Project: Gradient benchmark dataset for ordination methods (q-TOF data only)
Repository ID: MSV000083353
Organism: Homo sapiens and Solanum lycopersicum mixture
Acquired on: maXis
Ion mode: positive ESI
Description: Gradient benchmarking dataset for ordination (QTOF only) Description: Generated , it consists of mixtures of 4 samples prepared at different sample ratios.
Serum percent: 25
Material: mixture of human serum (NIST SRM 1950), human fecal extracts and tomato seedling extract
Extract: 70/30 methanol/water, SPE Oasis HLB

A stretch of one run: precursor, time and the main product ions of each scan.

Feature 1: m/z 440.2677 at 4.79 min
{"ms2": [[299.2577, 100], [437.2842, 31], [243.2293, 21], [429.2032, 17], [300.2598, 14], [133.0990, 13], [438.2881, 13], [357.2807, 13], [149.1275, 12], [109.1011, 12], [165.0884, 11], [191.1748, 11], [201.1637, 10], [149.0914, 9]]}

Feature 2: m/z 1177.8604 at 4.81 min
{"ms2": [[357.2785, 100], [358.2820, 24], [375.2892, 15], [785.5931, 9], [339.2680, 6], [786.5955, 4], [376.2932, 3], [359.2850, 3]]}

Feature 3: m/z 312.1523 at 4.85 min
{"ms2": [[141.0683, 100], [169.0643, 99], [227.0698, 39], [197.0585, 33], [199.0748, 28], [170.0669, 16], [131.0478, 14], [142.0717, 13], [228.0733, 9], [138.0914, 7], [103.0518, 6], [112.0740, 5], [159.0419, 5], [200.0778, 4]]}

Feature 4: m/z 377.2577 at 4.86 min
{"ms2": [[357.2774, 100], [135.1159, 92], [133.0992, 72], [147.1149, 70], [109.0998, 58], [121.0997, 56], [161.1332, 55], [201.1626, 52], [119.0842, 52], [175.1512, 50], [221.1539, 48], [358.2823, 48], [149.1290, 48], [195.1397, 48]]}

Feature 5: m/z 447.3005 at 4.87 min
{"ms2": [[315.2310, 100], [429.3000, 69], [411.2892, 62], [173.1319, 36], [187.1474, 36], [133.0995, 34], [297.2196, 33], [279.2117, 24], [159.1155, 22], [412.2923, 20], [171.1165, 19], [316.2346, 19], [145.1006, 18], [185.1320, 18]]}

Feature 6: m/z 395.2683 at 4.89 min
{"ms2": [[373.2336, 100], [393.2559, 63], [159.1189, 58], [85.0275, 51], [337.2120, 41], [213.1600, 38], [161.1261, 38], [109.0606, 37], [225.0783, 37], [107.0507, 36], [93.0646, 33], [195.1387, 33], [95.0834, 32], [191.1831, 32]]}

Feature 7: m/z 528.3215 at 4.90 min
{"ms2": [[236.0913, 100], [492.3120, 72], [201.1623, 64], [175.1462, 50], [339.2673, 44], [161.1317, 42], [177.1256, 39], [215.1792, 37], [218.0816, 30], [149.1325, 28], [147.1161, 27], [321.2579, 27], [154.0492, 24], [135.1141, 23]]}

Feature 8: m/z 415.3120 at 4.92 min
{"ms2": [[397.3101, 100], [213.1638, 35], [159.1148, 34], [398.3144, 27], [145.0995, 26], [255.2101, 24], [173.1339, 19], [227.1799, 19], [147.1142, 17], [119.0859, 17], [157.0990, 16], [254.2020, 16], [199.1486, 15], [95.0842, 14]]}

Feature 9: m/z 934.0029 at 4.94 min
{"ms2": [[187.1079, 100], [371.1368, 68], [484.2255, 66], [597.3041, 26], [343.1462, 23], [456.2271, 21], [274.0830, 19], [372.1374, 17], [183.1474, 16], [737.3583, 16], [242.1476, 15], [598.3063, 14], [826.4134, 13], [181.0991, 13]]}

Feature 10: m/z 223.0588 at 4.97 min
{"ms2": [[209.0098, 100], [207.0312, 93], [191.0010, 81], [214.9865, 22], [169.0344, 21], [155.0150, 18], [192.0004, 16], [208.0345, 16], [170.0377, 15], [151.0254, 14], [149.0261, 12], [192.9937, 11], [187.9672, 10], [198.9988, 9]]}

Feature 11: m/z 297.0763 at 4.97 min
{"ms2": [[283.0314, 100], [266.9994, 66], [225.0437, 57], [281.0497, 40], [284.0338, 31], [268.9956, 21], [267.9969, 19], [265.0228, 18], [285.0280, 15], [248.9886, 14], [207.0335, 13], [282.0478, 11], [266.0190, 8], [227.0365, 7]]}

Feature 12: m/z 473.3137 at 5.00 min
{"ms2": [[196.0606, 100], [201.1627, 73], [191.1815, 53], [189.1643, 42], [173.1340, 36], [299.2551, 35], [247.1688, 31], [121.0998, 31], [203.1776, 31], [178.0527, 30], [119.0829, 26], [147.1187, 26], [161.1334, 25], [471.3042, 23]]}

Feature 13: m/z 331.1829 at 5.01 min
{"ms2": [[215.1062, 100], [285.1850, 45], [225.1270, 31], [267.1741, 31], [191.1062, 26], [197.0958, 24], [173.0592, 22], [243.1368, 21], [229.1219, 16], [216.1099, 14], [203.1063, 12], [205.1224, 12], [286.1888, 10], [200.0825, 7]]}

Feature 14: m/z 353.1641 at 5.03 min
{"ms2": [[307.1657, 100], [308.1701, 32], [261.2207, 29], [107.0839, 29], [95.0825, 25], [131.0840, 24], [105.0660, 22], [93.0704, 21], [159.1168, 21], [121.0989, 17], [145.0959, 16], [109.0993, 14], [309.1887, 14], [119.0788, 12]]}

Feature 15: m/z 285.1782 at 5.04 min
{"ms2": [[215.1058, 100], [173.0591, 43], [197.0956, 42], [200.0799, 27], [225.1252, 20], [169.0988, 20], [229.1224, 17], [169.0656, 15], [191.1060, 14], [187.0759, 14], [211.1093, 14], [226.1283, 12], [242.1271, 12], [197.1351, 11]]}

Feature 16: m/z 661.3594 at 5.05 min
{"ms2": [[285.1841, 100], [331.1904, 78], [267.1732, 26], [286.1865, 21], [303.1937, 15], [243.1384, 12], [332.1934, 12], [335.2208, 12], [333.2008, 7], [215.1093, 7], [289.1419, 7], [225.1250, 6], [313.1771, 5], [334.1401, 5]]}

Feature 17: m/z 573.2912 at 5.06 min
{"ms2": [[313.2732, 100], [314.2768, 19], [155.0094, 12], [98.9829, 4], [239.2352, 4], [261.0370, 3], [315.2792, 3], [335.0753, 2], [173.0205, 2]]}

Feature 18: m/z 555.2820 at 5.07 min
{"ms2": [[155.0093, 100], [313.2722, 29], [98.9822, 18], [239.2346, 8], [95.0842, 6], [314.2770, 5], [156.0110, 5], [243.0265, 5], [184.0698, 4], [109.0994, 4], [393.2425, 3], [317.0684, 3], [109.0278, 2], [123.1166, 2]]}

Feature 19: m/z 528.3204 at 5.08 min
{"ms2": [[492.3103, 100], [339.2680, 48], [236.0914, 33], [493.3140, 31], [321.2571, 25], [215.1790, 23], [229.1579, 15], [201.1631, 13], [211.1476, 12], [340.2713, 12], [161.1314, 11], [135.1158, 11], [147.1158, 10], [218.0808, 10]]}

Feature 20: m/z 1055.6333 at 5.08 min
{"ms2": [[492.3106, 100], [510.3207, 35], [493.3143, 30], [528.3325, 30], [511.3233, 10], [339.2685, 9], [529.3352, 8], [494.3161, 6], [321.2572, 2]]}

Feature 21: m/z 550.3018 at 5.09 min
{"ms2": [[532.3031, 100], [533.3044, 32], [548.2656, 12], [492.3111, 12], [534.3143, 9], [530.2601, 8], [493.3111, 8], [397.2730, 7], [514.2853, 6], [161.1339, 5], [321.2551, 5], [201.1600, 5], [184.0719, 5], [229.1532, 5]]}

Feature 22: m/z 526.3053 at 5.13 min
{"ms2": [[492.3112, 100], [339.2678, 58], [236.0924, 44], [493.3140, 27], [321.2569, 27], [215.1807, 26], [337.2524, 23], [211.1471, 22], [229.1577, 19], [218.0822, 16], [213.1634, 15], [135.1157, 14], [154.0491, 13], [133.1004, 13]]}

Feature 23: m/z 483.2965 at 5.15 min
{"ms2": [[333.2377, 100], [184.0730, 84], [334.2426, 20], [151.0734, 20], [324.2879, 19], [104.1073, 18], [166.0988, 15], [191.1023, 12], [481.3477, 12], [373.2171, 11], [163.1508, 11], [165.0945, 11], [295.1471, 10], [123.0397, 10]]}

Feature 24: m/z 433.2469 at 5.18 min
{"ms2": [[431.2444, 100], [331.2229, 33], [329.2059, 29], [147.1142, 23], [373.2341, 22], [330.2041, 16], [161.1303, 15], [165.0945, 14], [84.0782, 13], [145.1017, 11], [81.0697, 11], [135.0794, 11], [187.1116, 11], [381.3302, 10]]}

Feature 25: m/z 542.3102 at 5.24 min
{"ms2": [[483.2483, 100], [104.1054, 26], [484.2515, 25], [146.9810, 18], [184.0725, 18], [337.2731, 13], [485.2550, 4], [338.2782, 3], [337.2047, 3], [502.3323, 3], [473.1968, 3], [439.2206, 3], [86.0941, 2]]}

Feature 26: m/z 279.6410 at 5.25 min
{"ms2": [[184.0734, 100], [190.9626, 42], [104.1053, 38], [216.9795, 35], [172.9509, 26], [198.9677, 19], [124.9976, 19], [228.9790, 18], [162.9450, 18], [136.9295, 18], [112.9888, 17], [180.9563, 16], [154.9413, 15], [131.0005, 11]]}

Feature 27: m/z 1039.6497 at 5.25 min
{"ms2": [[520.3397, 100], [521.3429, 26], [184.0726, 22], [104.1053, 10], [502.3294, 5], [522.3459, 4]]}

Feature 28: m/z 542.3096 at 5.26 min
{"ms2": [[184.0726, 100], [483.2479, 59], [104.1056, 31], [484.2516, 16], [146.9807, 13], [337.2723, 9], [124.9982, 6], [185.0750, 4], [86.0946, 4], [338.2755, 3], [526.3268, 3], [485.2547, 2], [258.1091, 2]]}

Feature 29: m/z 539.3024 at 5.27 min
{"ms2": [[483.2485, 100], [104.1056, 36], [146.9809, 20], [337.2745, 19], [184.0732, 7], [473.2001, 6], [502.3297, 6], [337.2029, 5], [484.2488, 4], [86.0960, 3], [439.2223, 3], [338.2766, 2]]}

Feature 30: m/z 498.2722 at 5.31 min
{"ms2": [[313.2736, 100], [144.0804, 21], [314.2771, 18], [184.0717, 15], [155.0098, 14], [326.2685, 13], [98.9825, 11], [173.0227, 9], [337.2736, 7], [165.0882, 6], [239.2377, 5], [106.0493, 5], [95.0853, 5], [315.2785, 3]]}

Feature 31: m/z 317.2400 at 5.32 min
{"ms2": [[187.1101, 100], [188.1165, 24], [199.1138, 23], [213.1268, 18], [107.0827, 16], [161.1324, 15], [81.0322, 14], [159.1202, 12], [175.1518, 11], [173.0937, 11], [172.0863, 11], [157.0601, 11], [227.1395, 11], [91.0531, 10]]}

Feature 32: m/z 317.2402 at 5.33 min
{"ms2": [[187.1095, 100], [81.0317, 34], [171.0755, 30], [205.1201, 22], [213.1223, 20], [105.0699, 18], [188.1141, 16], [159.1172, 15], [199.1164, 14], [206.1325, 14], [91.0529, 12], [147.1150, 12], [157.0615, 12], [121.0997, 12]]}

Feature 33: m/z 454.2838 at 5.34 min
{"ms2": [[313.2726, 100], [314.2745, 21], [155.0101, 13], [257.2483, 10], [239.2386, 8], [98.9840, 6], [282.2790, 5], [95.0843, 5], [109.1011, 4], [283.2804, 3], [175.1104, 3], [191.1099, 2], [189.1257, 2], [123.1160, 2]]}

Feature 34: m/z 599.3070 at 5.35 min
{"ms2": [[339.2896, 100], [340.2933, 25], [155.0104, 20], [265.2548, 9], [247.2412, 7], [98.9843, 6], [173.0199, 5], [109.0980, 5], [335.0741, 4], [261.0394, 4], [121.1030, 4], [135.1150, 3], [95.0822, 3], [266.2491, 3]]}

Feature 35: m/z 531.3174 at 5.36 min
{"ms2": [[513.3217, 100], [514.3132, 36], [529.3314, 30], [236.0874, 22], [142.0868, 18], [127.1081, 16], [371.1899, 16], [203.1794, 15], [229.1535, 15], [311.2003, 15], [341.1606, 14], [313.2078, 14], [349.2048, 13], [346.3404, 13]]}

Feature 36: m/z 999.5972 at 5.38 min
{"ms2": [[437.3060, 100], [201.1630, 75], [191.1785, 64], [235.1312, 58], [203.1791, 58], [481.2917, 56], [439.3210, 44], [453.3017, 42], [187.1474, 40], [435.2911, 36], [175.1482, 34], [189.1637, 34], [391.2995, 33], [419.2929, 32]]}

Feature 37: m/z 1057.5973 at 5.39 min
{"ms2": [[423.2906, 100], [339.3010, 74], [155.0745, 74], [187.1519, 66], [520.3373, 63], [283.0221, 47], [595.2542, 46], [218.1748, 45], [117.0428, 43], [235.1378, 43], [155.0089, 42], [789.6789, 42], [228.1825, 40], [545.3465, 39]]}

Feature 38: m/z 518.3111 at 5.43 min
{"ms2": [[184.0731, 100], [313.2737, 38], [146.9800, 36], [459.2479, 16], [104.1052, 11], [314.2769, 7], [124.9987, 5], [185.0754, 4], [86.0959, 4], [460.2567, 4], [258.1086, 3], [257.2458, 3], [502.3303, 2], [516.3671, 2]]}

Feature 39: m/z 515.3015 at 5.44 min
{"ms2": [[313.2732, 100], [146.9807, 68], [459.2483, 37], [184.0769, 13], [240.1031, 12], [180.0663, 11], [513.3598, 10], [104.1092, 10], [314.2776, 9], [257.2518, 8], [86.0947, 8], [137.1309, 7], [512.3364, 7], [513.3242, 6]]}

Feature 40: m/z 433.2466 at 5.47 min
{"ms2": [[165.0906, 100], [373.2346, 71], [331.2247, 51], [107.0828, 27], [161.1330, 26], [213.1599, 23], [374.2242, 23], [255.2151, 20], [415.2519, 19], [375.2148, 19], [356.2370, 17], [332.2267, 17], [137.0576, 15], [109.0999, 15]]}

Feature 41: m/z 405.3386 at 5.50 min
{"ms2": [[370.3145, 100], [371.3145, 47], [122.0599, 16], [328.2634, 13], [387.3350, 12], [388.3267, 9], [372.3277, 8], [164.1030, 8], [150.0899, 7], [95.0806, 6], [369.3286, 6], [151.0732, 6], [108.0427, 5], [151.0950, 5]]}

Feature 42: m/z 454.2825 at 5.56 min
{"ms2": [[313.2729, 100], [314.2767, 19], [282.2783, 17], [283.2814, 4], [239.2372, 4], [155.0090, 4], [98.9831, 3], [315.2782, 2]]}

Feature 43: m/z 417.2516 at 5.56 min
{"ms2": [[315.2260, 100], [316.2312, 22], [357.2383, 19], [324.1478, 17], [121.0980, 16], [213.9497, 15], [253.1933, 15], [255.2068, 15], [339.2354, 12], [95.0859, 11], [125.0196, 11], [244.9525, 11], [109.0987, 10], [175.1100, 10]]}

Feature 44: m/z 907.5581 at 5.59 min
{"ms2": [[313.2734, 100], [454.2906, 53], [436.2808, 22], [314.2769, 20], [455.2973, 12], [208.0615, 9], [393.2381, 8], [216.0653, 8], [282.2798, 5], [437.2809, 5], [315.2835, 4], [313.2210, 3], [155.0097, 2]]}

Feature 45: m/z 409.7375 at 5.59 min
{"ms2": [[149.0954, 100], [189.1271, 88], [228.9778, 36], [175.1104, 27], [116.9838, 19], [190.9626, 16], [150.0978, 13], [172.9505, 12], [210.9679, 10], [190.1287, 10], [323.1839, 10], [203.1440, 10], [98.9704, 10], [307.1519, 9]]}

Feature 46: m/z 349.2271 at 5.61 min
{"ms2": [[98.9734, 100], [116.9845, 54], [305.1754, 44], [307.1659, 37], [134.9973, 30], [265.1502, 24], [326.1695, 24], [95.0851, 22], [91.0515, 20], [107.0845, 20], [117.9869, 20], [112.0779, 19], [175.0237, 17], [283.1669, 15]]}

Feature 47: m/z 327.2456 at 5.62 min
{"ms2": [[95.0834, 100], [107.0833, 61], [93.0674, 56], [91.0525, 52], [109.1000, 42], [121.0994, 33], [135.1144, 23], [105.0679, 21], [81.0682, 18], [119.0851, 14], [123.1149, 13], [149.1327, 12], [96.0878, 11], [133.1016, 11]]}

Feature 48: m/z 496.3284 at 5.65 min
{"ms2": [[184.0726, 100], [104.1055, 17], [124.9985, 6], [185.0758, 6], [313.2735, 5], [478.3293, 4], [86.0946, 3], [258.1098, 3]]}

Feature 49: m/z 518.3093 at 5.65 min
{"ms2": [[459.2473, 100], [104.1053, 25], [313.2729, 23], [460.2511, 22], [146.9806, 19], [314.2753, 6], [461.2533, 3], [184.0742, 3], [415.2213, 3], [478.3307, 3]]}

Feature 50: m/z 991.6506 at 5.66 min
{"ms2": [[496.3393, 100], [497.3428, 24], [184.0726, 20], [104.1054, 9], [478.3294, 5], [498.3454, 4]]}

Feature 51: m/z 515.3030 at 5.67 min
{"ms2": [[459.2481, 100], [104.1054, 49], [313.2736, 28], [146.9804, 21], [478.3288, 9], [184.0728, 8], [216.9792, 6], [460.2517, 5], [240.0970, 4], [198.9677, 3], [449.2005, 3], [86.0961, 3], [415.2223, 3], [479.3367, 3]]}

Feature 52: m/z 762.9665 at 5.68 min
{"ms2": [[104.1060, 100], [459.2467, 23], [184.0713, 22], [496.3424, 19], [478.3285, 17], [518.3221, 16], [497.3418, 8], [515.3153, 7], [460.2550, 5], [515.8254, 4], [449.1985, 4], [417.2645, 4], [510.3543, 4], [240.1005, 4]]}

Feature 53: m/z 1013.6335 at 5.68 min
{"ms2": [[518.3214, 100], [104.1060, 52], [459.2467, 43], [496.3380, 37], [519.3231, 30], [184.0730, 12], [460.2524, 7], [510.3621, 7], [497.3365, 6], [520.3290, 5], [478.3311, 4], [105.1126, 4], [146.9811, 3], [461.2489, 2]]}

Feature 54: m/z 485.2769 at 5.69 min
{"ms2": [[313.2732, 100], [314.2760, 20], [155.0090, 11], [98.9826, 7], [173.0210, 5], [239.2366, 4], [95.0828, 3], [257.2487, 2], [109.1009, 2], [315.2776, 2]]}

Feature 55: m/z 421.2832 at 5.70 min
{"ms2": [[419.2765, 100], [165.0878, 85], [146.0817, 76], [403.3652, 72], [128.0701, 61], [384.3240, 57], [401.3567, 49], [386.3430, 37], [402.3551, 36], [385.3506, 36], [177.0925, 29], [401.2189, 28], [122.0626, 25], [86.0936, 24]]}

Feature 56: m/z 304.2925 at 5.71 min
{"ms2": [[212.2365, 100], [91.0534, 42], [213.2395, 19], [190.9631, 5], [228.9743, 5], [136.9281, 4], [147.1147, 4], [229.1952, 3], [109.0987, 3], [145.0987, 3], [244.9496, 2], [189.1656, 2], [133.0959, 2], [154.9408, 2]]}

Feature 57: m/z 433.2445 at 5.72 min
{"ms2": [[331.2238, 100], [355.2216, 73], [145.0575, 62], [373.2336, 56], [189.1289, 42], [177.0912, 40], [149.0952, 37], [105.0678, 36], [109.0975, 29], [356.2212, 28], [147.1111, 27], [106.0486, 26], [339.2240, 26], [233.2284, 24]]}

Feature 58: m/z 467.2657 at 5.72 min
{"ms2": [[189.1252, 100], [149.0953, 76], [155.0112, 25], [203.1419, 18], [175.1080, 14], [187.1424, 10], [313.2715, 8], [190.1320, 8], [196.0615, 8], [184.0678, 5], [411.3614, 5], [150.1003, 5], [128.1072, 4], [98.9837, 4]]}

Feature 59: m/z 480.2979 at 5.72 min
{"ms2": [[165.0902, 100], [339.2884, 47], [166.0924, 16], [340.2879, 10], [144.0831, 8], [95.0859, 5], [135.1138, 5], [147.0939, 5], [151.1495, 5], [137.0946, 5], [205.1236, 4], [308.2945, 4], [184.0750, 4], [147.1152, 4]]}

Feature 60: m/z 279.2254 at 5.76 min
{"ms2": [[95.0839, 100], [109.1003, 43], [81.0688, 31], [93.0682, 27], [131.0836, 26], [107.0848, 25], [135.1165, 18], [105.0693, 16], [173.1320, 13], [145.1022, 13], [149.1302, 13], [119.0861, 13], [123.1140, 13], [91.0526, 13]]}
